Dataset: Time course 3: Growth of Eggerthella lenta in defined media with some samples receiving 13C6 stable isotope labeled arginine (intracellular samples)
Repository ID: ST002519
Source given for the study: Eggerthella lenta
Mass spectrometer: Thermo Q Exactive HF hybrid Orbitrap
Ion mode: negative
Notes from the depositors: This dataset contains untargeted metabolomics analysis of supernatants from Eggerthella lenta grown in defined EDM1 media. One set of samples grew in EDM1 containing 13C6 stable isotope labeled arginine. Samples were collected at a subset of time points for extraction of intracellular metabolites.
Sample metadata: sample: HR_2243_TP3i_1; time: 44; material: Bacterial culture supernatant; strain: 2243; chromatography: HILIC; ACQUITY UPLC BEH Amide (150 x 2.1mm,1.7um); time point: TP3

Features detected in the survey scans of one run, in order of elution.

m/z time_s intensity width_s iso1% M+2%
375.1314 576 5.1e4 6 - -
334.0015 576 5.1e4 8 - -
198.9180 576 4.8e4 13 - -
346.8430 576 4.0e4 22 - -
277.0275 576 3.1e4 4 - -
373.1312 576 2.5e4 4 - -
318.0164 576 2.5e4 4 - -
258.1219 576 2.1e4 4 - -
116.9513 576 1.9e4 15 - -
179.0561 576 1.6e4 7 - -
412.8828 577 1.7e5 23 - -
165.0405 577 6.9e4 17 - -
434.8648 577 6.7e4 21 - -
532.8420 577 4.4e4 21 - -
427.1031 577 4.1e4 7 - -
444.8203 577 3.6e4 23 - -
510.8598 577 3.5e4 21 - -
232.9444 577 3.1e4 20 - -
243.1045 577 2.2e4 7 - -
309.9846 577 2.1e4 5 - -
466.8021 577 1.9e4 20 - -
140.9861 577 1.9e4 10 - -
190.8885 577 1.8e4 14 - -
429.0984 577 1.5e4 8 - -
163.0249 577 1.4e4 4 - -
630.8189 577 1.5e4 5 - -
114.9341 578 7.6e4 31 - -
389.9686 578 2.8e4 8 - -
105.0194 578 2.7e4 10 - -
85.0044 578 1.7e4 10 - -
117.9287 579 1.9e5 28 - -
387.9733 579 7.9e4 8 - -
280.0431 579 4.3e4 4 - -
118.9269 579 4.1e4 56 - -
133.0143 579 3.3e4 7 - -
91.0076 579 1.9e4 10 - -
148.9390 579 1.8e4 11 - -
212.0205 579 1.5e4 15 - -
289.9964 579 1.4e4 7 - -
485.9507 580 4.9e4 8 - -
507.9321 580 2.1e4 9 - -
605.9097 580 2.0e4 9 - -
487.9458 580 1.8e4 11 - -
90.9337 580 6.7e4 10 - -
148.9188 580 5.4e4 9 - -
284.0303 580 3.6e4 10 - -
92.9290 580 2.9e4 10 - -
336.0018 580 2.5e4 7 - -
583.9278 580 1.6e4 10 - -
192.9289 581 1.4e5 10 6 38
146.9236 581 1.0e5 8 - -
61.9973 581 2.8e4 10 - -
231.9449 581 1.7e4 14 - -
130.0510 582 1.6e5 6 - -
194.9060 582 9.6e4 25 - -
198.8944 582 4.6e4 14 - -
210.9626 582 3.9e4 14 - -
348.8435 582 2.8e4 14 - -
195.9059 582 1.8e4 13 - -
200.8903 582 1.7e4 8 - -
111.0201 583 1.5e5 9 - -
96.9603 583 1.4e5 5 - -
446.8207 583 2.8e4 14 - -
116.9521 583 2.3e4 16 - -
90.9999 583 1.8e4 11 - -
212.1331 583 1.6e4 14 - -
117.0427 583 1.6e4 16 - -
357.0438 583 4.7e4 4 - -
154.9050 583 2.1e4 14 - -
296.8718 584 3.0e4 13 - -
194.9006 585 5.0e4 14 - -
231.9963 585 2.3e4 11 - -
132.8679 586 2.8e4 17 - -
264.8822 586 1.9e4 14 - -
679.1005 586 1.9e4 4 - -
681.1062 586 1.7e4 4 - -
231.9428 586 1.5e4 9 - -
257.0459 587 1.0e5 4 - -
178.8844 587 7.4e4 17 - -
237.8978 587 4.7e4 24 - -
355.0230 587 4.3e4 4 - -
253.0324 587 2.0e4 4 - -
259.8587 587 1.7e4 12 - -
554.8236 588 1.6e4 11 - -
112.9374 589 1.3e5 4 - -
116.9309 589 1.6e4 29 - -
154.9283 589 1.4e4 15 - -
316.8537 589 4.8e4 13 - -
294.8716 589 4.2e4 14 - -
456.8471 589 2.1e4 17 - -
155.8658 589 2.0e4 8 - -
564.7790 589 1.8e4 19 - -
318.8538 589 1.6e4 12 - -
270.9890 589 1.5e4 3 - -
197.8951 590 9.9e4 16 10 -
336.8877 590 6.6e4 22 - -
181.9473 590 5.8e4 14 - -
153.8686 590 2.9e4 10 - -
414.8313 590 1.7e4 13 - -
387.0543 590 1.7e4 4 - -
266.8825 590 1.5e4 13 - -
146.9660 591 9.8e4 8 - -
179.8922 591 3.5e4 13 - -
296.8202 591 3.4e4 8 30 -
368.8250 591 1.7e4 18 - -
248.9220 592 8.9e4 16 - -
113.9263 593 7.3e4 60 - -
96.9735 593 1.9e4 5 - -
116.9210 593 1.5e5 47 - -
120.0124 593 1.3e5 2 - -
358.9760 593 1.3e5 4 - -
191.0198 593 8.0e4 5 - -
607.0789 593 5.1e4 3 - -
608.0822 593 4.7e4 3 52 -
606.0756 593 3.1e4 3 - -
478.9350 593 1.9e4 3 - -
231.8641 593 1.9e4 5 - -
91.0082 593 1.4e4 4 - -
118.0510 594 1.9e5 5 - -
338.9421 594 1.2e5 3 - -
260.9987 594 1.2e5 3 - -
242.0268 594 8.9e4 4 - -
456.9537 594 6.7e4 3 - -
203.9428 594 5.3e4 3 - -
151.9845 594 4.7e4 3 - -
115.9429 595 2.2e4 10 - -
429.0282 595 1.7e4 2 - -
116.0717 595 1.6e5 6 - -
595.0364 595 8.0e4 4 26 -
338.9800 595 4.8e4 4 - -
358.9659 595 4.6e4 4 - -
98.9392 595 4.4e4 14 - -
171.9106 595 3.1e4 13 - -
117.0214 595 1.7e4 13 - -
594.0395 595 1.7e4 5 - -
111.0200 596 1.6e5 10 - -
132.9235 596 2.8e4 43 - -
97.2296 596 2.3e4 3 - -
96.6919 596 2.2e4 3 - -
203.9369 596 1.8e4 14 - -
198.8852 596 1.5e4 5 - -
260.8396 597 2.1e5 4 10 -
261.8357 597 1.6e5 4 - -
195.9270 597 1.5e5 4 - -
179.8826 597 1.5e5 4 - -
97.9595 597 1.2e5 4 - -
276.8423 597 1.1e5 3 - -
176.9170 597 1.1e5 3 - -
314.8774 597 9.8e4 4 - -
145.9237 597 8.9e4 48 10 -
257.8453 597 8.6e4 4 - -
197.8856 597 6.6e4 4 - -
75.0088 597 4.6e4 93 - -
142.9290 597 4.4e4 43 - -
136.8917 597 4.3e4 24 - -
218.9052 597 4.3e4 4 - -
251.8676 597 4.2e4 4 - -
79.9574 597 3.8e4 5 - -
251.9039 597 3.5e4 4 - -
346.8142 597 3.4e4 3 - -
174.9374 597 2.7e4 4 - -
180.8828 597 2.6e4 4 - -
118.9242 597 1.9e4 46 - -
198.8809 597 1.8e4 5 - -
64.9604 597 1.7e4 3 - -
237.8883 598 1.9e5 6 - -
130.0510 598 1.7e5 16 - -
229.9374 598 1.5e5 25 6 15
134.8947 598 1.5e5 24 - -
99.9259 598 9.5e4 90 - -
101.9338 598 9.4e4 31 - -
294.8624 598 7.5e4 6 14 -
336.8591 598 6.2e4 4 - -
188.9417 598 5.5e4 25 21 -
314.8866 598 4.1e4 5 - -
185.9475 598 3.7e4 11 - -
164.9476 598 3.4e4 7 - -
186.9341 598 3.3e4 26 - -
155.8657 598 3.1e4 10 - -
189.9318 598 2.4e4 30 - -
238.8884 598 2.2e4 4 - -
102.9320 598 2.0e4 23 - -
157.9313 598 1.8e4 8 - -
212.0177 598 1.8e4 13 - -
346.8241 598 1.4e4 7 - -
216.8539 598 1.2e5 13 - -
233.9301 598 7.2e4 28 - -
153.8686 598 4.9e4 13 - -
217.8541 598 2.9e4 11 - -
276.8517 598 1.8e4 6 - -
314.8962 599 6.8e4 8 - -
215.8689 599 2.9e4 10 - -
216.9188 600 1.2e5 10 - -
135.8948 600 1.8e4 25 - -
161.9137 600 1.2e5 20 - -
181.9379 600 5.8e4 12 - -
296.8203 600 5.1e4 8 24 -
117.9192 600 4.4e4 54 - -
259.8488 600 4.0e4 8 - -
160.9356 600 3.5e4 42 - -
316.8442 600 2.8e4 10 - -
336.8782 600 2.4e4 8 - -
434.8550 600 1.7e4 5 - -
179.8922 601 3.2e4 25 - -
116.9524 601 1.8e4 16 - -
117.0432 601 1.5e4 16 - -
162.9139 602 1.8e4 17 - -
248.9221 603 8.2e4 20 - -
216.9286 604 1.2e5 27 - -
176.9361 604 8.2e4 23 - -
116.9057 604 1.8e4 8 - -
90.9876 604 5.8e4 31 - -
292.9237 604 4.9e4 18 - -
115.8977 604 2.2e4 34 - -
312.9974 604 1.4e4 9 - -
116.9305 606 1.5e4 10 - -
311.0017 607 1.6e5 9 9 -
412.8840 607 3.0e4 21 - -
314.9058 608 6.5e4 24 - -
91.0200 608 4.8e4 15 - -
115.9434 608 2.2e4 9 - -
316.8538 610 3.9e4 28 - -
336.8879 610 3.2e4 24 - -
232.9444 610 2.9e4 28 - -
154.9284 610 1.9e4 20 - -
119.9470 610 1.4e4 6 - -
158.9786 611 1.6e5 33 12 13
111.0201 611 1.6e5 14 - -
194.9059 611 9.8e4 26 - -
284.9161 611 3.5e4 25 - -
210.9502 611 2.1e4 24 - -
254.9268 611 1.7e4 17 - -
145.9418 611 1.5e4 31 - -
597.1694 612 1.9e4 3 - -
213.8800 613 5.0e4 26 - -
91.0189 614 3.0e4 5 - -
346.8434 614 1.4e4 24 - -
115.8985 615 2.4e4 13 - -
130.0510 615 1.7e5 10 - -
294.8716 615 2.6e4 29 - -
116.9059 615 2.0e4 13 - -
177.9033 615 1.9e4 31 - -
116.9967 615 1.5e4 11 - -
130.9837 615 1.4e4 11 - -
118.0510 616 1.8e5 5 - -
78.9591 616 1.6e5 38 - -
102.0198 616 1.2e5 6 - -
117.9287 616 1.2e5 12 - -
181.9473 616 5.1e4 28 - -
215.8769 616 2.0e4 29 - -
91.0004 616 1.9e4 13 - -
434.8660 616 1.5e4 6 - -
96.9876 619 2.4e4 11 - -
61.9974 619 2.3e4 7 - -
115.9439 619 1.8e4 14 - -
116.9523 619 1.6e4 11 - -
201.9063 620 2.0e4 21 - -
90.9880 622 5.1e4 16 - -
61.9795 622 2.8e4 15 - -
119.9470 622 2.2e4 67 - -
118.0510 622 1.8e5 3 - -
130.0510 623 1.4e5 6 - -
61.9976 623 1.8e4 8 - -
117.9287 627 9.6e4 45 - -
96.9878 627 2.1e4 8 - -
96.9529 627 1.9e4 3 - -
118.0510 627 1.6e5 3 - -
111.0201 627 1.5e5 7 - -
316.8973 627 1.8e4 38 - -
346.8867 627 1.4e4 35 - -
129.0558 628 9.1e4 7 - -
278.8991 628 3.2e4 26 - -
61.9794 629 2.0e4 16 - -
96.9518 629 1.9e4 21 - -
91.0189 630 3.9e4 6 - -
174.9528 630 2.2e4 5 - -
118.0510 631 1.5e5 4 - -
208.9171 632 2.5e4 36 - -
174.9977 632 2.1e4 17 - -
242.9437 634 5.2e4 50 - -
248.9097 634 4.0e4 39 - -
146.9613 634 3.9e4 11 - -
191.9465 634 2.8e4 49 - -
226.9278 634 8.4e4 36 - -
326.8527 635 2.1e4 36 - -
146.9614 636 4.2e4 17 - -
310.8800 636 2.4e4 22 - -
294.9152 636 2.0e4 41 - -
164.9273 636 1.5e4 38 - -
118.0510 637 1.8e5 5 - -
130.0510 637 1.6e5 20 - -
304.9145 637 4.9e4 26 - -
163.8975 637 2.8e4 53 - -
131.0350 637 2.2e4 90 - -
372.9019 637 2.0e4 25 - -
378.8680 637 1.5e4 21 - -
111.0201 638 1.5e5 13 - -
90.9884 638 4.4e4 10 - -
178.9491 638 3.4e4 33 - -
243.9179 640 1.5e4 39 - -
90.9874 642 4.4e4 11 - -
388.8744 642 1.7e4 49 - -
320.8866 642 4.2e4 56 - -
129.9364 642 2.5e4 41 - -
91.0193 643 4.7e4 10 - -
117.0421 643 1.6e4 17 - -
192.9002 645 1.9e4 59 - -
118.0510 646 1.6e5 9 - -
202.9291 646 3.7e4 62 - -
130.0510 647 1.5e5 18 - -
111.0201 647 1.4e5 5 - -
96.9602 647 7.9e4 10 - -
174.9137 647 1.6e4 26 - -
175.0000 648 1.7e4 10 - -
394.8402 648 1.5e4 58 - -
91.0203 649 3.9e4 10 - -
100.9337 650 1.1e5 24 - -
118.0510 654 1.4e5 4 - -
310.9314 655 1.8e4 37 - -
285.9088 657 2.6e4 31 - -
239.9033 658 1.9e4 30 - -
90.9885 660 4.2e4 3 - -
96.9529 660 1.5e4 6 - -
91.0002 661 1.5e4 5 - -
129.9758 663 6.2e4 51 - -
132.8679 664 2.1e5 28 - -
130.0510 665 1.5e5 12 - -
96.9869 665 1.7e4 39 - -
129.0558 666 1.1e5 38 - -
90.9886 666 3.7e4 3 - -
91.0205 666 3.2e4 5 - -
61.9798 666 1.7e4 3 - -
98.0248 667 8.4e4 66 - -
91.0193 668 5.0e4 17 - -
91.0199 671 4.5e4 3 - -
90.9886 671 3.4e4 4 - -
91.0004 671 1.6e4 12 - -
61.9798 671 1.6e4 5 - -
118.0510 676 1.8e5 15 - -
130.0510 677 1.5e5 7 - -
111.0201 677 1.6e5 38 - -
129.0558 677 1.2e5 8 - -
78.9591 677 8.9e4 12 - -
96.9602 677 7.6e4 36 - -
61.9971 677 2.3e4 29 - -
117.0421 677 1.5e4 14 - -
212.1307 678 1.4e4 16 - -
90.9886 679 3.4e4 8 - -
91.0193 680 4.6e4 18 - -
61.9797 680 1.8e4 8 - -
116.9957 686 1.4e4 26 - -
118.0510 691 1.6e5 9 - -
146.9687 691 1.6e4 3 - -
129.0558 692 1.2e5 7 - -
98.0248 692 8.4e4 14 5 -
91.0198 694 4.5e4 13 - -
117.0432 697 1.5e4 22 - -
130.0510 699 1.5e5 22 - -
129.0558 700 1.2e5 7 - -
130.0510 704 1.6e5 6 - -
111.0201 704 1.6e5 14 - -
129.0558 704 1.4e5 5 - -
207.9762 705 2.3e4 25 - -
91.0204 706 3.5e4 13 - -
61.9977 706 1.6e4 15 - -
61.9798 706 1.5e4 5 - -
91.0011 708 2.1e4 6 - -
118.0510 708 1.4e5 9 - -
129.0558 708 1.3e5 10 - -
146.9686 711 1.6e4 10 - -
130.0510 712 1.4e5 4 - -
146.9326 714 1.7e4 10 - -
115.9210 716 1.5e5 6 - -
91.0193 716 4.8e4 4 - -
146.9979 716 1.9e4 5 - -
118.0510 717 1.6e5 6 - -
129.0558 717 1.3e5 4 - -
